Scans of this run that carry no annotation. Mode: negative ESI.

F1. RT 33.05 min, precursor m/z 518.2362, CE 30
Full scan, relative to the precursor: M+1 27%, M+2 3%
{518.235, 360}
{474.242, 109}
{473.238, 494}
{460.230, 75}
{447.221, 35}
{434.250, 67}
{430.253, 136}
{429.250, 800}
{417.246, 67}
{416.239, 277}
{415.233, 999}
{413.215, 42}
{386.260, 107}
{385.259, 647}
{327.309, 42}
{190.983, 39}
{180.962, 51}
{179.953, 35}
{174.955, 120}
{162.951, 77}
{146.959, 36}
{103.919, 96}

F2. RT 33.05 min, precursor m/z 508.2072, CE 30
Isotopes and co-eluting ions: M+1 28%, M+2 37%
{508.206, 290}
{464.210, 86}
{463.209, 337}
{450.201, 288}
{420.222, 168}
{419.220, 999}
{417.204, 36}
{386.158, 34}
{264.747, 35}
{220.215, 34}
{190.928, 35}
{174.955, 109}
{84.018, 25}

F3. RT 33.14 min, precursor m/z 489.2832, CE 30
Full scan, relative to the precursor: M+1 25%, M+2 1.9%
{489.282, 999}
{449.026, 11}
{446.295, 52}
{445.293, 293}
{430.075, 12}
{402.308, 17}
{401.303, 184}
{358.318, 35}
{357.314, 205}
{343.320, 11}
{268.918, 11}
{224.118, 12}
{191.946, 13}
{190.928, 95}
{184.956, 10}
{174.955, 43}
{149.041, 9}
{146.937, 176}
{102.947, 60}

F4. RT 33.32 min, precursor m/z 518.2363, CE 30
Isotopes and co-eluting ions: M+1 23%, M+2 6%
{518.237, 290}
{473.241, 503}
{430.250, 212}
{429.250, 579}
{416.237, 335}
{415.233, 999}
{386.259, 182}
{385.261, 643}
{363.949, 106}
{174.955, 710}
{162.192, 110}
{146.960, 163}
{130.869, 99}
{103.919, 186}
{82.900, 85}

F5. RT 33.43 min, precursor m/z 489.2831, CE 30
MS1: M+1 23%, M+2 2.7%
{489.283, 999}
{468.189, 21}
{446.294, 49}
{445.292, 282}
{427.863, 21}
{401.303, 197}
{358.317, 34}
{357.314, 241}
{325.918, 18}
{243.962, 20}
{190.927, 132}
{174.955, 72}
{146.937, 354}
{117.921, 20}
{103.918, 17}
{102.947, 145}
{59.897, 14}

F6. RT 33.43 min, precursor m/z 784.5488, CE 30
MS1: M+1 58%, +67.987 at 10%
{784.548, 142}
{669.039, 71}
{409.812, 57}
{282.252, 133}
{281.249, 999}
{242.993, 53}
{136.178, 54}
{82.078, 46}
{79.920, 47}

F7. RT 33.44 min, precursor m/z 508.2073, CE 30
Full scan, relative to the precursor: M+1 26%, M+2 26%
{508.207, 250}
{463.210, 464}
{450.200, 388}
{420.223, 253}
{419.220, 999}
{268.851, 64}
{174.954, 196}
{146.936, 75}
{85.094, 43}
{65.014, 49}
{56.922, 44}

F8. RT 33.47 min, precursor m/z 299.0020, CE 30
{271.966, 106}
{271.007, 850}
{252.996, 878}
{231.930, 144}
{225.001, 432}
{209.006, 620}
{208.838, 93}
{187.941, 332}
{184.919, 125}
{183.912, 999}
{181.897, 436}
{181.011, 307}
{166.909, 141}
{165.016, 120}
{145.943, 88}
{144.922, 97}
{143.950, 71}
{136.908, 109}
{115.919, 161}
{106.963, 74}
{99.924, 145}

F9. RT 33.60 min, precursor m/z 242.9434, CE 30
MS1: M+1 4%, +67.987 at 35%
{189.008, 235}
{175.958, 33}
{174.955, 999}
{174.933, 29}
{173.203, 20}
{158.977, 58}
{152.980, 30}
{151.871, 21}
{146.960, 981}
{130.982, 40}
{118.964, 66}
{115.919, 74}
{103.919, 35}
{78.957, 23}

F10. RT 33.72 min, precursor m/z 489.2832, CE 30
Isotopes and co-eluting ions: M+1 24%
{489.283, 999}
{446.295, 90}
{445.292, 342}
{444.384, 36}
{401.303, 192}
{357.314, 253}
{339.417, 35}
{199.844, 31}
{190.928, 117}
{174.955, 108}
{146.960, 35}
{146.937, 340}
{102.954, 30}
{102.947, 170}
{65.970, 25}
{54.079, 25}

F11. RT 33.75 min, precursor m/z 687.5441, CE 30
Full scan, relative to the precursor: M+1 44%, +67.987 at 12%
{687.540, 425}
{653.663, 67}
{646.920, 59}
{475.794, 58}
{401.343, 57}
{196.102, 55}
{174.955, 80}
{146.937, 68}
{124.016, 999}
{83.999, 46}
{78.958, 66}

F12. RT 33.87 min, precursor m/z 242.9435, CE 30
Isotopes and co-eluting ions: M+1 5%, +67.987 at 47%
{196.969, 24}
{189.007, 187}
{175.958, 40}
{174.955, 999}
{158.977, 55}
{147.987, 20}
{146.960, 945}
{130.982, 25}
{118.965, 39}
{115.919, 106}
{78.957, 20}

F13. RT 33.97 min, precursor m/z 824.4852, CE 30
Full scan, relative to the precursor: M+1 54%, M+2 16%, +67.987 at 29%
{740.524, 315}
{282.253, 106}
{281.248, 999}
{280.237, 84}
{279.233, 701}
{253.148, 65}
{234.021, 55}
{168.146, 61}
{94.996, 53}

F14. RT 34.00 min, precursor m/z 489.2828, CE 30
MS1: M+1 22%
{489.283, 999}
{446.293, 73}
{445.294, 182}
{401.301, 141}
{399.084, 29}
{357.311, 155}
{190.928, 84}
{174.955, 134}
{146.960, 35}
{146.937, 264}
{124.991, 31}
{103.036, 25}
{102.947, 91}

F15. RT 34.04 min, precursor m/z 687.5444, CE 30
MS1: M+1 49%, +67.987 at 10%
{687.543, 415}
{190.929, 83}
{175.787, 70}
{174.956, 100}
{146.938, 87}
{143.041, 82}
{124.016, 999}
{78.958, 92}
{75.929, 70}

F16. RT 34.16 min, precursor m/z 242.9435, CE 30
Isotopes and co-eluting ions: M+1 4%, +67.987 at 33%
{196.969, 22}
{189.007, 235}
{174.955, 999}
{158.976, 56}
{147.963, 23}
{146.960, 936}
{130.982, 69}
{118.965, 48}
{115.919, 100}

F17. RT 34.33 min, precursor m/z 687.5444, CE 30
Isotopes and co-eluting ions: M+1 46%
{687.544, 532}
{644.641, 126}
{628.177, 89}
{619.050, 94}
{502.931, 128}
{444.954, 117}
{345.087, 97}
{286.302, 82}
{247.771, 100}
{174.955, 120}
{169.991, 84}
{146.937, 124}
{141.818, 99}
{140.010, 206}
{125.837, 89}
{124.015, 999}
{78.977, 74}
{78.958, 164}

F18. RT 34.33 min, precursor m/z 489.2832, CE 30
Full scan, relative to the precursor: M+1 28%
{489.282, 999}
{446.301, 62}
{445.293, 369}
{401.301, 206}
{397.867, 42}
{357.311, 196}
{339.305, 45}
{304.814, 43}
{198.120, 38}
{191.945, 50}
{191.929, 43}
{190.927, 470}
{174.955, 185}
{146.937, 864}
{138.820, 48}
{120.883, 37}
{103.919, 78}
{102.947, 334}
{87.924, 37}

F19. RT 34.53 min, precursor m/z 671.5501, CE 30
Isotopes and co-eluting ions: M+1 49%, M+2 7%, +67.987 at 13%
{671.549, 603}
{534.701, 63}
{215.925, 63}
{178.112, 51}
{176.079, 60}
{174.955, 99}
{146.937, 54}
{124.016, 999}
{78.958, 71}

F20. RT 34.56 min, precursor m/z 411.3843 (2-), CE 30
{509.241, 69}
{464.902, 71}
{411.383, 999}
{389.908, 69}
{365.948, 85}
{365.380, 353}
{250.284, 58}
{242.943, 65}
{206.464, 57}
{191.946, 92}
{190.927, 423}
{174.955, 466}
{146.937, 593}
{142.547, 57}
{136.909, 115}
{119.738, 59}
{102.947, 178}
{101.828, 56}
{92.616, 59}
{91.574, 107}
{66.204, 52}
{63.154, 51}

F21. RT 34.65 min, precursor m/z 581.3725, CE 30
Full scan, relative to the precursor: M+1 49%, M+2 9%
{566.869, 78}
{536.369, 142}
{535.444, 99}
{535.370, 411}
{267.109, 130}
{263.042, 72}
{227.878, 62}
{225.061, 137}
{208.051, 142}
{207.051, 999}
{146.937, 126}
{104.919, 96}
{90.056, 56}
{71.016, 67}

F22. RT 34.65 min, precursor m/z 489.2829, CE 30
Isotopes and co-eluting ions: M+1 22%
{489.282, 848}
{458.747, 47}
{446.291, 70}
{445.295, 223}
{401.305, 148}
{357.312, 167}
{190.927, 493}
{189.212, 61}
{174.955, 148}
{146.960, 73}
{146.937, 999}
{103.919, 89}
{102.947, 358}
{72.928, 46}

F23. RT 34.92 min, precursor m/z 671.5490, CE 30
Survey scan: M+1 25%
{671.550, 569}
{174.954, 102}
{162.043, 69}
{146.938, 92}
{124.016, 999}
{65.892, 56}
{64.972, 64}
{52.925, 66}
{50.929, 55}

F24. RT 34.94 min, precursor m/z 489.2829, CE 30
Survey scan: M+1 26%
{489.282, 999}
{446.298, 96}
{445.294, 293}
{401.303, 210}
{357.313, 207}
{299.160, 47}
{191.945, 55}
{190.927, 384}
{174.955, 100}
{146.937, 819}
{102.947, 248}

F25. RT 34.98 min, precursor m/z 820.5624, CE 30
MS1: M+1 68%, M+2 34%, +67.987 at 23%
{771.572, 125}
{770.570, 214}
{530.343, 84}
{370.106, 81}
{282.252, 330}
{281.248, 999}
{250.198, 75}
{104.065, 76}
{84.041, 66}

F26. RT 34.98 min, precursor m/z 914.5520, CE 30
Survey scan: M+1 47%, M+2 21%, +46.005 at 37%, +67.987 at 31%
{792.997, 118}
{770.575, 602}
{282.254, 181}
{281.249, 999}
{186.954, 97}
{128.958, 717}
{89.937, 94}
{67.968, 87}

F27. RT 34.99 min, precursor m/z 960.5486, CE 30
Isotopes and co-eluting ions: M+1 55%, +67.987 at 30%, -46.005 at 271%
{206.217, 108}
{189.008, 156}
{174.955, 999}
{146.960, 681}

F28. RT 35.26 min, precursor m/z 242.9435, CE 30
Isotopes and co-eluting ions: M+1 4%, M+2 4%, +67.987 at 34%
{192.023, 22}
{190.011, 20}
{189.007, 261}
{175.958, 39}
{174.955, 993}
{158.977, 42}
{146.960, 999}
{130.982, 60}
{118.965, 59}
{115.919, 131}

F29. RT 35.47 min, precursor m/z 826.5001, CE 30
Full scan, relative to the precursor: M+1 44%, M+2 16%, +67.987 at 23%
{743.540, 86}
{742.539, 191}
{478.290, 24}
{282.252, 103}
{281.248, 999}
{140.010, 24}

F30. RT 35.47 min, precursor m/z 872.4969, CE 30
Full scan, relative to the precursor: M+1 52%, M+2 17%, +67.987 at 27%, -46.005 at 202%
{872.495, 575}
{817.420, 80}
{773.171, 102}
{668.023, 87}
{563.245, 147}
{562.245, 472}
{448.474, 86}
{411.205, 273}
{401.177, 104}
{298.000, 178}
{282.250, 136}
{281.248, 999}
{196.036, 186}
{164.925, 90}
{164.881, 71}
{119.160, 78}
{67.079, 62}

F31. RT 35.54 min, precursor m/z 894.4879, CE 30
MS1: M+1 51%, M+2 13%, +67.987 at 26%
{849.814, 60}
{742.542, 148}
{641.220, 48}
{493.342, 46}
{336.396, 48}
{282.252, 101}
{281.248, 999}
{226.773, 42}
{207.030, 43}
{110.876, 37}
{70.935, 44}

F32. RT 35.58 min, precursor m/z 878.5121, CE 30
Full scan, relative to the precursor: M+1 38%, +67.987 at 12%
{797.868, 92}
{742.542, 231}
{568.181, 105}
{525.351, 84}
{285.933, 125}
{282.251, 124}
{281.248, 999}
{278.137, 78}
{269.941, 75}
{267.210, 74}
{174.171, 72}
{119.068, 72}
{87.041, 63}
{66.079, 61}
{62.035, 64}

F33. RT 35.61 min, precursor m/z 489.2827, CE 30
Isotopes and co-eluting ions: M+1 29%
{489.283, 970}
{445.291, 280}
{401.302, 231}
{357.313, 196}
{263.849, 72}
{233.801, 76}
{190.927, 570}
{185.870, 72}
{174.955, 286}
{150.896, 89}
{146.937, 999}
{109.123, 71}
{103.919, 118}
{102.947, 458}
{70.069, 65}

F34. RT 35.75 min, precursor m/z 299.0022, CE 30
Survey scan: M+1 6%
{271.007, 851}
{252.996, 893}
{231.931, 176}
{225.001, 490}
{209.117, 80}
{209.006, 694}
{197.006, 216}
{194.823, 100}
{187.941, 336}
{183.912, 999}
{182.904, 97}
{181.896, 342}
{181.011, 292}
{165.015, 139}
{144.922, 130}
{143.950, 100}
{138.039, 79}
{136.908, 220}
{103.919, 115}
{99.924, 127}
{51.907, 78}

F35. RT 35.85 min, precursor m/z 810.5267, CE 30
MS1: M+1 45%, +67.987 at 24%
{742.539, 426}
{597.279, 161}
{283.264, 455}
{281.248, 310}
{280.236, 166}
{279.233, 999}
{241.775, 127}
{196.182, 115}
{191.169, 128}
{172.027, 144}

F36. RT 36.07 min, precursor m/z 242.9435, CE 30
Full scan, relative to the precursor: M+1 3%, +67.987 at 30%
{190.011, 22}
{189.007, 223}
{175.958, 32}
{174.955, 999}
{158.976, 47}
{147.964, 23}
{146.960, 928}
{130.982, 55}
{118.965, 58}
{115.919, 107}

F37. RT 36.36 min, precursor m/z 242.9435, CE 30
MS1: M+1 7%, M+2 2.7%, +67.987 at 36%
{228.839, 22}
{196.970, 37}
{189.007, 234}
{181.159, 31}
{175.957, 33}
{174.955, 999}
{158.976, 42}
{152.958, 21}
{146.960, 923}
{130.982, 45}
{118.965, 55}
{115.919, 101}
{115.897, 21}
{94.032, 20}
{78.958, 31}

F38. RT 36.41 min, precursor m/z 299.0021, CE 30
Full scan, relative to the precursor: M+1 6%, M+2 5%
{271.007, 796}
{252.996, 999}
{236.897, 89}
{231.931, 145}
{225.001, 624}
{209.006, 633}
{197.006, 198}
{194.824, 173}
{187.941, 354}
{183.912, 878}
{181.897, 333}
{181.011, 368}
{166.909, 93}
{165.015, 179}
{136.908, 201}
{115.920, 187}
{103.919, 125}
{99.924, 117}
{84.956, 82}
{50.001, 62}

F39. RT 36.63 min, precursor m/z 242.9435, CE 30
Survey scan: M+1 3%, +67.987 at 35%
{190.012, 21}
{189.007, 249}
{175.958, 29}
{174.955, 999}
{158.977, 41}
{153.839, 21}
{152.903, 21}
{146.960, 987}
{130.982, 44}
{118.965, 47}
{115.920, 97}

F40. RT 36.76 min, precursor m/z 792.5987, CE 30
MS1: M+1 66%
{731.012, 921}
{615.793, 778}
{447.234, 999}
{248.154, 785}
{61.092, 730}

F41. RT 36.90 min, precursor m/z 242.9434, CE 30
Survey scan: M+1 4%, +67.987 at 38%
{196.948, 20}
{189.007, 196}
{175.958, 31}
{174.955, 999}
{158.976, 29}
{152.979, 23}
{146.960, 914}
{130.982, 52}
{118.965, 64}
{115.919, 61}
{103.919, 25}

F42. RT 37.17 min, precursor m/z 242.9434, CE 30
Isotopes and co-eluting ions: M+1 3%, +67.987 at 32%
{196.969, 23}
{189.007, 189}
{174.955, 980}
{158.977, 63}
{146.960, 999}
{143.908, 21}
{130.982, 41}
{122.893, 22}
{118.965, 54}
{115.919, 81}
{78.957, 28}

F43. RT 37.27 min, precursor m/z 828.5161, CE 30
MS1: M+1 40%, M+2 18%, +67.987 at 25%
{745.558, 57}
{744.559, 217}
{561.285, 45}
{420.032, 48}
{347.986, 40}
{283.264, 376}
{282.252, 92}
{281.248, 999}
{281.149, 43}
{237.113, 44}
{226.746, 45}
{216.941, 43}
{170.073, 44}
{137.861, 44}
{102.947, 40}

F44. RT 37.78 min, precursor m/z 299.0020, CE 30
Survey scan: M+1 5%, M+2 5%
{271.007, 756}
{252.996, 999}
{225.001, 551}
{209.006, 404}
{201.922, 115}
{197.006, 136}
{187.941, 335}
{183.912, 944}
{181.896, 283}
{181.011, 237}
{166.909, 98}
{165.016, 96}
{136.908, 189}
{115.919, 154}
{99.924, 137}
{52.026, 69}

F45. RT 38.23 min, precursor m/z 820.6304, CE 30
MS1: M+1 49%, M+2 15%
{653.436, 980}
{616.996, 945}
{560.064, 912}
{379.377, 848}
{351.285, 999}
{218.069, 786}
{85.883, 836}

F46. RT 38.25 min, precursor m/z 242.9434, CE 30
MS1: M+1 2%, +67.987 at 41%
{225.151, 25}
{196.969, 39}
{189.007, 242}
{175.958, 42}
{174.955, 971}
{170.177, 21}
{158.977, 34}
{152.903, 23}
{146.960, 999}
{130.982, 55}
{118.964, 50}
{115.919, 55}
{104.900, 23}

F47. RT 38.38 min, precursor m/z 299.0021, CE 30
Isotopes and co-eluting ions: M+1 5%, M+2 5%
{271.007, 671}
{252.997, 999}
{246.007, 78}
{231.930, 178}
{225.001, 580}
{209.006, 329}
{187.941, 368}
{183.912, 595}
{181.896, 215}
{181.011, 253}
{144.921, 95}
{115.919, 160}
{103.918, 67}
{99.924, 180}
{80.054, 86}
{70.999, 74}

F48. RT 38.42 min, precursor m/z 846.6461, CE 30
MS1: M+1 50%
{478.452, 983}
{314.852, 957}
{310.864, 985}
{192.223, 999}
{176.798, 894}
{166.102, 950}
{112.064, 862}

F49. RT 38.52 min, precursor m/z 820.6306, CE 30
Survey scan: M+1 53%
{293.210, 754}
{266.884, 919}
{147.852, 999}
{128.009, 857}

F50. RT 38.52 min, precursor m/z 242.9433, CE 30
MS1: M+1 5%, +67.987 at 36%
{225.148, 30}
{189.007, 201}
{182.954, 27}
{178.093, 32}
{175.959, 33}
{174.955, 999}
{152.903, 42}
{146.960, 948}
{143.909, 24}
{130.982, 50}
{125.986, 23}
{118.965, 49}
{115.919, 88}
{67.008, 24}
{53.969, 21}

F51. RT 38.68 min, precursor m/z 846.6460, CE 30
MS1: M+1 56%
{504.503, 999}
{495.542, 913}
{306.869, 990}
{192.832, 839}
{172.196, 843}
{146.938, 796}
{81.970, 799}
{77.088, 764}

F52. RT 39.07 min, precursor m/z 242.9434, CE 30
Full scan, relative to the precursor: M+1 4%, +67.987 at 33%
{189.007, 232}
{175.958, 24}
{174.955, 999}
{158.976, 58}
{147.963, 32}
{146.960, 925}
{130.982, 46}
{118.965, 52}
{115.919, 112}

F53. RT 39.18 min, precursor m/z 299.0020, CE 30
{271.006, 727}
{252.996, 999}
{231.931, 138}
{225.001, 503}
{209.006, 622}
{197.006, 176}
{187.941, 242}
{183.912, 811}
{181.896, 214}
{181.011, 244}
{115.919, 150}
{103.919, 100}
{99.924, 139}

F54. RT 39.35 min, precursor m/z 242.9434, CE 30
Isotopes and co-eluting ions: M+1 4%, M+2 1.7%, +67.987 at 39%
{189.007, 249}
{174.955, 999}
{158.976, 44}
{146.960, 861}
{130.983, 52}
{118.964, 53}
{116.920, 21}
{115.919, 101}

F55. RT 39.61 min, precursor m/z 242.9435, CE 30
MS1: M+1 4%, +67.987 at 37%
{189.007, 226}
{175.958, 28}
{174.955, 999}
{158.977, 60}
{152.903, 21}
{147.963, 26}
{146.960, 919}
{131.983, 22}
{130.982, 66}
{118.965, 30}
{115.919, 72}

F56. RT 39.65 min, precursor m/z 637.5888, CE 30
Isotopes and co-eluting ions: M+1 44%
{452.614, 245}
{240.439, 233}
{177.986, 221}
{156.437, 234}
{146.936, 478}
{95.186, 199}
{91.579, 412}
{91.573, 999}
{90.798, 203}
{90.575, 171}
{78.051, 192}
{62.671, 180}

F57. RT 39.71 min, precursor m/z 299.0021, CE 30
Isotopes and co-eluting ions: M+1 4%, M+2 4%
{271.007, 731}
{253.958, 83}
{252.996, 999}
{237.853, 90}
{231.932, 135}
{225.000, 462}
{209.006, 521}
{197.006, 113}
{187.941, 273}
{183.912, 709}
{181.897, 324}
{181.011, 307}
{173.077, 81}
{165.017, 118}
{136.908, 116}
{115.919, 152}
{103.919, 127}
{99.924, 102}
{84.937, 74}

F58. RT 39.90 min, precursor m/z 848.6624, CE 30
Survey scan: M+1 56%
{781.060, 542}
{479.633, 495}
{383.425, 462}
{91.575, 999}
{89.954, 397}
{85.431, 431}
{76.329, 393}
{61.658, 382}

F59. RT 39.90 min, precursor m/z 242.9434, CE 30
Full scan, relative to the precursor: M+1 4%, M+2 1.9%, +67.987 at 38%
{189.007, 217}
{181.158, 24}
{177.145, 22}
{175.959, 53}
{174.955, 999}
{158.976, 66}
{146.960, 850}
{130.982, 53}
{124.890, 22}
{122.893, 28}
{118.965, 76}
{115.919, 105}

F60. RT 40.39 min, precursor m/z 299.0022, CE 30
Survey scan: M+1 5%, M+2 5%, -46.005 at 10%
{272.011, 103}
{271.967, 115}
{271.007, 575}
{252.996, 999}
{231.931, 149}
{225.001, 592}
{210.948, 125}
{209.006, 569}
{197.007, 108}
{194.823, 88}
{187.941, 187}
{183.912, 865}
{181.918, 101}
{181.897, 298}
{181.011, 332}
{166.909, 102}
{165.016, 103}
{144.922, 89}
{136.909, 103}
{115.919, 155}
{103.919, 97}
{99.924, 133}

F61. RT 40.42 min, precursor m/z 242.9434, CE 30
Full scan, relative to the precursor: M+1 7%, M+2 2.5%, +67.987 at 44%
{196.970, 29}
{189.007, 218}
{175.958, 26}
{174.955, 999}
{158.977, 61}
{150.028, 24}
{146.960, 866}
{130.982, 56}
{118.965, 43}
{115.920, 112}
{109.061, 20}

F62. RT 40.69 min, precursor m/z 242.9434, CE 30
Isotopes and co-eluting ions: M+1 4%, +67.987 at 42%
{189.007, 249}
{178.030, 22}
{174.955, 999}
{158.977, 44}
{146.960, 914}
{130.982, 62}
{118.965, 32}
{115.919, 51}

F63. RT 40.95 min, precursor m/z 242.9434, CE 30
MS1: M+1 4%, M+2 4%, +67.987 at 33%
{189.007, 222}
{178.142, 25}
{175.958, 27}
{174.955, 999}
{173.991, 22}
{161.012, 29}
{158.976, 35}
{146.960, 964}
{130.982, 56}
{118.965, 60}
{115.919, 123}

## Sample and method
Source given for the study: Reticulitermes speratus
MS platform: Q Exactive
This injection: sex: male; tissue: Primary king midgut content; organism: Reticulitermes speratus; isolate: PKMC_MT552
